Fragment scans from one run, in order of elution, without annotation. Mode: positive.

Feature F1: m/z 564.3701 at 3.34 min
87.0453 5
89.0611 58
131.0723 4
133.0882 100
134.0917 8
175.0999 5
177.1157 43
178.1191 4
221.1429 8
265.1703 4
293.1499 7
547.3435 20
548.3470 6
564.3705 4

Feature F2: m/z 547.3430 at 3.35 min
87.0454 8
89.0611 91
90.0644 5
131.0729 4
133.0883 100
134.0917 8
175.1003 3
177.1155 29
221.1427 3

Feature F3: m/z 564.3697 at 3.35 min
87.0455 5
89.0611 61
90.0646 3
131.0724 4
133.0882 100
134.0916 8
175.1000 4
177.1157 42
178.1193 3
221.1430 9
265.1703 4
293.1497 7
547.3430 18
548.3472 5
564.3695 4

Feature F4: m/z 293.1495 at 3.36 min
100.9920 14
119.0030 14
126.0464 6
137.0135 9
139.0556 13
143.0040 7
145.0194 33
148.0596 5
152.0631 6
161.0683 51
163.0305 55
174.0750 21
181.0415 32
183.0818 29
189.0478 45
196.0897 13
205.0947 17
207.0581 100
208.0618 6
215.0620 5
218.1031 16
225.0678 19
227.1112 17
231.0680 17
233.0748 75
234.0794 6
240.1187 9
249.1222 22
251.0844 94
252.0899 12
259.0908 8
271.1358 43
272.1453 5
277.1001 65
278.1060 7
293.1494 86

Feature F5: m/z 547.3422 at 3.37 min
87.0452 9
89.0609 100
90.0643 5
131.0723 5
133.0880 98
134.0915 7
175.0994 3
177.1153 30
221.1419 4

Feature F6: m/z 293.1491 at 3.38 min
89.0612 10
100.9918 14
119.0037 10
123.0455 6
126.0479 5
136.0760 5
137.0148 9
139.0515 12
143.0037 5
145.0183 26
148.0583 7
161.0681 36
163.0301 56
174.0760 23
181.0410 22
182.0733 5
183.0815 33
189.0475 36
196.0907 15
203.0734 7
205.0951 16
207.0576 100
207.1151 5
218.1045 14
225.0678 9
227.1086 15
231.0687 30
233.0731 53
234.0835 7
249.1203 23
251.0854 56
252.0953 5
271.1357 61
277.1011 52
278.1027 8
293.1491 44

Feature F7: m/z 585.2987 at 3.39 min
525.2991 8
583.3049 100
585.3000 60

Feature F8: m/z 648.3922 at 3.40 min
83.0500 5
87.0454 19
89.0611 55
99.0457 20
111.0456 21
125.0614 10
129.0570 8
131.0720 10
133.0879 100
134.0915 10
137.0616 6
151.0994 4
155.0732 38
156.0764 4
173.0839 13
175.0992 11
177.1154 37
195.1262 6
199.1006 10
217.1112 5
221.1430 6
239.1534 6
243.1272 7
261.1385 9
283.1790 5
287.1546 10
305.1655 9
331.1803 5
349.1935 7
375.2082 4
393.2210 4
587.3387 5
631.3657 49
632.3687 16
633.3728 4
648.3918 10

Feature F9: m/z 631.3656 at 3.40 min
69.0341 4
83.0503 5
87.0455 25
89.0611 69
90.0639 4
99.0454 17
111.0457 22
113.0621 5
125.0611 13
129.0569 11
131.0725 9
133.0882 100
134.0921 7
137.0623 7
151.0985 5
155.0729 40
156.0765 4
173.0843 15
175.1006 10
177.1149 31
195.1267 8
199.1004 13
217.1112 6
221.1434 5
239.1547 10
243.1275 6
258.1914 5
261.1375 7
283.1827 4
287.1545 7
305.1670 8
331.1823 5
349.1926 4
598.4100 6
629.3262 55
631.3605 12

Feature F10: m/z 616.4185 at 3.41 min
124.0773 3
150.0939 7
173.1357 17
176.1099 7
202.1264 5
209.1324 8
235.1487 13
258.1905 24
259.1937 5
261.1649 13
287.1808 10
343.2451 7
428.2994 6
513.3528 5
598.4078 16
599.4106 7
613.3518 100
614.3551 45

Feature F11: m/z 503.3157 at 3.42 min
89.0611 6
98.0616 10
105.0711 5
119.0868 4
124.0775 27
133.0883 6
147.1193 100
148.1227 7
150.0940 66
151.0975 5
176.1103 45
177.1142 5
209.1327 26
232.1742 82
233.1773 8
235.1488 42
236.1512 4
261.1647 29
262.1689 3
317.2283 15
346.2201 3
402.2827 13
487.3372 34
488.3414 7

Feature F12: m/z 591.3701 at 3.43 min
87.0454 8
89.0611 78
90.0647 4
131.0724 5
133.0882 100
134.0916 8
175.0997 4
177.1157 32
178.1192 3
221.1425 5

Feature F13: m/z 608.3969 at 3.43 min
87.0453 5
89.0610 53
131.0726 5
133.0882 100
134.0917 7
175.0998 5
177.1156 43
178.1192 4
221.1430 9
265.1700 4
315.1635 3
591.3703 21
592.3738 6
608.3973 8

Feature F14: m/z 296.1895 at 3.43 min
58.0422 5
71.0504 4
73.0299 53
80.0557 10
87.0455 10
89.0609 100
90.0639 4
102.0699 13
123.0456 4
124.0824 6
133.0881 39
134.0916 3
177.1149 8

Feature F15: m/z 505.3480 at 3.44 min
89.0611 11
98.0615 13
105.0706 5
119.0883 4
124.0777 27
133.0882 10
147.1194 100
148.1229 12
150.0939 63
151.0978 6
152.1088 4
176.1102 46
177.1143 7
209.1332 20
210.1356 3
232.1746 70
233.1776 13
235.1490 37
236.1513 6
261.1649 31
262.1699 6
317.2296 12
402.2829 12
487.3376 30
488.3414 9

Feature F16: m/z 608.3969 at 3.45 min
87.0455 6
89.0611 61
90.0645 4
131.0724 5
133.0881 100
134.0915 7
175.0997 5
177.1155 42
178.1190 4
221.1425 9
265.1696 4
591.3699 19
592.3729 6
608.3965 7

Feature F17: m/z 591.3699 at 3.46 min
87.0450 8
89.0610 77
90.0647 4
131.0723 5
133.0882 100
134.0915 7
175.0995 4
177.1156 31
178.1190 3
221.1431 4

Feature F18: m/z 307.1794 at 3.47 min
86.0611 100
89.0610 17
91.0558 7
98.0618 21
105.0723 6
107.0508 6
112.0761 14
117.0725 16
123.0473 8
124.0781 43
131.0876 20
133.0686 8
136.0771 35
137.0817 8
138.0934 28
143.0523 6
144.0932 43
145.1033 13
147.0497 7
150.0941 68
164.0737 36
165.0670 7
173.1363 51
174.1392 9
176.1103 60
177.1141 7
180.1045 6
189.0578 16
202.1249 42
203.1267 7
209.1301 6
217.0969 9
233.0736 9
258.1937 9
261.1183 7
261.1633 9

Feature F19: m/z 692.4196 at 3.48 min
87.0452 16
89.0611 50
99.0459 14
111.0459 17
125.0616 8
129.0564 7
131.0723 10
133.0881 100
134.0914 7
137.0616 5
155.0735 36
156.0757 4
173.0843 11
175.0998 6
177.1156 42
178.1191 4
195.1266 7
199.1006 12
217.1106 6
221.1423 8
239.1544 7
243.1277 8
261.1385 8
283.1813 5
287.1547 9
305.1649 9
331.1841 6
349.1929 7
375.2093 4
393.2204 4
587.3392 4
631.3630 5
675.3923 49
676.3962 17
677.3967 4
692.4197 16

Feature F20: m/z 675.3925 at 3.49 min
87.0457 3
89.0613 13
99.0457 4
133.0882 17
155.0729 6
177.1161 6
673.3541 100

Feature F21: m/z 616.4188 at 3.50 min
124.0775 3
150.0940 7
173.1358 15
176.1103 7
202.1262 4
209.1327 7
235.1487 13
258.1909 21
259.1947 4
261.1649 14
287.1813 8
343.2452 6
346.2196 3
428.2992 4
513.3539 7
598.4084 23
599.4110 9
613.3525 100
614.3560 42

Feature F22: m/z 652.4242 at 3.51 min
87.0456 6
89.0612 54
131.0725 5
133.0883 100
134.0918 7
175.0999 6
177.1157 44
178.1192 4
221.1428 10
265.1700 5
309.1975 3
635.3975 22
636.4006 8
652.4241 12

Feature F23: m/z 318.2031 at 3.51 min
58.0433 7
73.0296 41
80.0559 15
87.0454 9
89.0610 100
90.0644 4
102.0692 16
111.0746 3
124.0823 10
133.0881 54
134.0921 4
177.1154 11

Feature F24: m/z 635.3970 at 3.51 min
87.0454 9
89.0611 68
90.0644 3
131.0724 5
133.0882 100
134.0916 7
175.0999 5
177.1157 36
178.1192 3
221.1433 6

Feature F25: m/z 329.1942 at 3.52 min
58.0449 4
73.0298 12
80.0562 5
89.0613 100
90.0638 4
102.0702 5
124.0808 4
131.0672 13
133.0887 72
134.0932 4
144.0756 12
145.0716 3
147.0562 4
149.0616 5
165.0660 4
166.0884 11
173.0663 5
177.1159 33
188.1009 6
191.0805 9
192.0810 4
193.0662 8
199.0937 4
211.0793 5
217.0953 7
219.0855 4
235.1078 4
253.0898 8
261.1236 8
263.1187 3
277.0903 9
285.1650 8
287.1513 4
303.1506 3
305.1499 7
327.6900 5

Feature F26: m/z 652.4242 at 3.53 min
87.0454 6
89.0612 60
90.0643 3
131.0728 6
133.0883 100
134.0919 8
175.0998 6
177.1158 43
178.1189 4
221.1434 9
265.1703 4
635.3976 20
636.4015 7
652.4241 11

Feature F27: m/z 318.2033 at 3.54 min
58.0433 8
73.0303 53
74.0340 4
80.0556 11
87.0453 4
89.0612 100
90.0644 5
102.0691 14
107.0712 4
124.0824 10
131.0708 3
133.0883 53
149.0637 3
150.0656 5
177.1169 9
180.1063 4
194.1058 4
202.1269 4
257.1703 3

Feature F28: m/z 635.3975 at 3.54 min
87.0453 8
89.0611 72
90.0640 3
131.0726 6
133.0881 100
134.0917 7
173.1342 3
175.1004 3
177.1156 32
221.1419 5
235.1485 3
258.1902 8
261.1660 5
598.4095 11
599.4119 3
616.4193 3

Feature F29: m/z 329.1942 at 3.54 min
73.0287 6
86.0980 7
89.0612 100
102.0702 4
105.0375 5
123.0437 8
123.0827 5
124.0804 5
131.0717 8
133.0881 42
137.0727 6
147.0512 8
149.0615 21
163.0447 7
165.0659 7
173.0701 5
177.1142 10
180.1063 6
193.0701 10
197.1052 4
198.0986 5
199.0760 5
208.1051 5
213.0571 6
213.0931 8
217.0997 6
219.0899 5
221.1422 5
241.0941 5
246.1221 5
253.0917 7
261.1308 6
267.1099 5
277.0937 5
285.1603 7
327.6887 16

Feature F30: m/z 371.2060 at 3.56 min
69.0365 34
83.0509 12
86.0993 10
87.0450 58
89.0610 100
99.0462 78
100.0536 13
111.0463 46
120.0813 9
122.0672 9
124.0814 9
125.0584 17
129.0582 14
133.0884 50
144.0849 12
149.0608 9
152.0748 10
155.0729 26
166.0906 20
173.0827 11
175.1013 10
180.1061 12
200.1378 9
217.1072 10
243.0646 9
243.1293 14
259.1195 17
261.1364 28
287.1528 19
303.1469 44
305.1652 58
331.1792 31
347.1735 59
348.1746 11
349.1920 31
371.2054 13

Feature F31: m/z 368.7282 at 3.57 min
78.0398 14
83.0508 17
87.0456 40
89.0614 100
99.0467 52
100.0509 18
111.0463 64
122.0677 23
124.0780 11
125.0618 17
129.0569 13
133.0886 71
138.0365 36
139.0357 13
144.0822 13
147.0394 90
155.0726 38
160.0497 41
173.0836 12
177.0586 13
177.1167 11
179.0051 31
180.1056 12
182.0619 31
183.1874 20
204.0749 17
205.0194 20
231.0375 12
249.0443 27
261.1356 12
293.0788 12
305.1662 20
331.1804 13
347.1749 37
349.1918 15
366.1401 12

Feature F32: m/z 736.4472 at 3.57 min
87.0463 13
89.0610 45
99.0459 8
111.0462 15
125.0622 8
129.0562 4
131.0722 11
133.0882 100
134.0921 8
137.0617 7
155.0732 32
173.0846 9
175.1007 4
177.1157 43
178.1187 4
195.1265 4
199.1006 6
217.1104 5
219.1274 5
221.1425 8
239.1543 6
243.1284 6
261.1400 6
283.1790 5
287.1556 9
305.1691 5
327.2085 4
331.1817 7
349.1916 4
375.2086 4
437.2487 3
719.4213 37
720.4211 13
721.4268 4
736.4466 19

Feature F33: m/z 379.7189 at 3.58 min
89.0620 9
120.0833 24
124.0777 12
127.0396 4
133.1024 37
134.0966 5
138.0930 5
144.0849 5
160.0761 4
161.0689 5
166.0910 7
173.0839 5
180.1047 100
181.1079 15
195.0927 5
196.0809 6
199.0980 4
212.0701 4
219.1505 4
241.1306 4
251.0868 4
269.1143 4
298.1659 4
303.1784 10
305.1640 8
331.1819 4
331.6924 5
374.2190 24
374.7173 5
375.2095 6
378.1391 4

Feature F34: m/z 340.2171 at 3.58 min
58.0441 8
73.0296 40
80.0556 15
87.0456 12
89.0613 100
90.0651 5
102.0696 19
111.0745 5
124.0828 10
133.0879 52
134.0926 4
177.1155 15

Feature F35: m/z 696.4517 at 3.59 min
87.0456 6
89.0611 49
131.0726 6
133.0882 100
134.0919 7
175.1000 6
177.1158 46
178.1194 4
221.1431 10
265.1702 5
309.1969 4
679.4243 22
680.4285 8
696.4518 17

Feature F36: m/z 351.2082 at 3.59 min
73.0300 16
80.0565 8
87.0452 8
89.0612 100
90.0649 8
102.0704 9
124.0807 6
131.0718 7
133.0882 61
134.0953 6
144.0776 8
177.1158 25
217.1014 3
221.1438 6
331.1799 3

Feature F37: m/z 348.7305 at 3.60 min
58.0432 3
73.0301 11
80.0556 10
87.0461 6
89.0611 100
90.0653 3
102.0693 12
124.0815 11
131.0718 4
133.0884 53
147.0483 6
166.0878 3
177.1161 22

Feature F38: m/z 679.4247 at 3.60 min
87.0454 8
89.0612 75
90.0645 3
131.0719 6
133.0884 100
134.0921 7
175.1009 6
177.1156 38
178.1201 4
221.1425 6

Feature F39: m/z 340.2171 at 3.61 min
58.0441 12
71.0503 4
73.0298 36
74.0320 3
80.0563 19
87.0456 11
89.0614 100
90.0647 8
102.0691 18
111.0767 5
117.0927 3
124.0815 9
131.0743 4
133.0886 46
134.0908 5
163.0798 4
164.0439 3
177.1164 13
303.2114 4
321.2185 6
323.1309 3
337.6769 7

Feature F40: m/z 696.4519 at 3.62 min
87.0454 6
89.0611 54
131.0726 6
133.0882 100
134.0916 8
175.1002 6
177.1152 45
178.1194 4
221.1435 10
265.1714 5
279.1395 3
316.1728 5
679.4259 18
680.4280 6
696.4501 14

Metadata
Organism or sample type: Homo sapiens
MS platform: maXis
Preparation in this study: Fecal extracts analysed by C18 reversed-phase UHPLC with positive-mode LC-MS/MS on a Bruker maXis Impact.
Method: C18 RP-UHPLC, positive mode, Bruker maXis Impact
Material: feces
Time: baseline
Treatment: baseline before ketone supplementation
Study: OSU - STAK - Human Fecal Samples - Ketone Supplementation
